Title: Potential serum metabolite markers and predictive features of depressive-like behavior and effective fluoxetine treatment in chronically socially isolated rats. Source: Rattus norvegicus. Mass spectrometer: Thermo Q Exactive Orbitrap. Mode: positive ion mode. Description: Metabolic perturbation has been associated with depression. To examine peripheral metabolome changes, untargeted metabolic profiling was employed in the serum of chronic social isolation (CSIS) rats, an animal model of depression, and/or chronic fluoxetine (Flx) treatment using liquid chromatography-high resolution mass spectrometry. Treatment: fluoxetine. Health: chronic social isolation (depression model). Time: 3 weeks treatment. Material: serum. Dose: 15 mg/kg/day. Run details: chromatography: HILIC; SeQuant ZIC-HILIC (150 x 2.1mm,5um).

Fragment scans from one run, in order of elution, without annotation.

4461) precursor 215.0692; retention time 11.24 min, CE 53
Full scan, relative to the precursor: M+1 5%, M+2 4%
m/z,INTENSITY
66.984,401
70.065,566
72.081,1000
90.055,448
105.131,404
145.829,408
152.894,413

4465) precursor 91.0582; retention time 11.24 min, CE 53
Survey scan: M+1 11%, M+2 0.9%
m/z,INTENSITY
51.203,385
51.987,378
63.159,440
71.527,452
77.665,438
84.869,424
86.829,474
91.059,1000

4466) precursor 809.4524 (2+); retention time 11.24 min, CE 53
m/z,INTENSITY
112.087,51
115.054,71
115.086,21
117.057,65
117.064,22
120.081,341
121.084,20
130.065,139
132.081,75
156.933,21
159.091,84
170.061,26
171.113,58
173.129,70
181.097,107
182.966,23
183.646,25
199.108,33
219.149,35
259.919,30
287.151,77
682.393,38
755.670,35
775.440,35
809.457,1000
1331.378,47
1370.062,41
1407.977,40

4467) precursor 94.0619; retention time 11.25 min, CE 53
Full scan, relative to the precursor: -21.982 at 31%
m/z,INTENSITY
54.034,1000
54.603,745
70.388,746
71.857,923
85.986,854

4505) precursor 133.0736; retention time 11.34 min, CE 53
m/z,INTENSITY
87.056,36
88.059,52
90.055,574
91.059,1000
115.070,36

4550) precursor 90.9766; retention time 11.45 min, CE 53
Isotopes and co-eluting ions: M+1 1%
m/z,INTENSITY
62.982,1000
65.039,131
68.167,114

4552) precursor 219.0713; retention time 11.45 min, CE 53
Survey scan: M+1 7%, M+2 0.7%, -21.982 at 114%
m/z,INTENSITY
62.982,97
65.020,34
91.952,53
106.032,41
219.072,1000

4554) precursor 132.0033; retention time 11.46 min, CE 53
m/z,INTENSITY
87.056,47
90.055,1000
114.067,35

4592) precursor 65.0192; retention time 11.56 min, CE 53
m/z,INTENSITY
50.995,1000

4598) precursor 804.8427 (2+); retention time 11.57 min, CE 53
m/z,INTENSITY
158.965,753
226.952,1000
362.926,144
430.915,235
498.903,103
566.893,144
634.876,165
702.868,210
770.854,222
771.846,32
838.836,166
906.828,245
974.817,234
1042.803,230
1043.808,44
1110.794,294
1111.794,36
1178.787,158
1246.768,199
1247.768,32
1314.757,63
1382.751,40

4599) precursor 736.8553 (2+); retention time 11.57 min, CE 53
m/z,INTENSITY
158.965,951
226.929,31
226.952,1000
227.955,38
362.927,127
430.916,255
498.899,111
566.891,143
634.878,135
702.868,187
770.854,248
838.839,238
906.828,166
974.821,227
1042.811,112
1110.791,188
1178.757,49
1215.128,33

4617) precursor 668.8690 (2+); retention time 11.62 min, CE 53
m/z,INTENSITY
158.965,1000
180.381,49
221.800,53
226.952,778
226.973,78
227.955,52
241.481,43
275.324,58
362.926,224
430.915,401
431.921,63
463.262,52
498.900,126
566.887,182
634.873,147
702.862,211
719.375,53
770.852,285
838.841,243
906.819,82
974.813,122
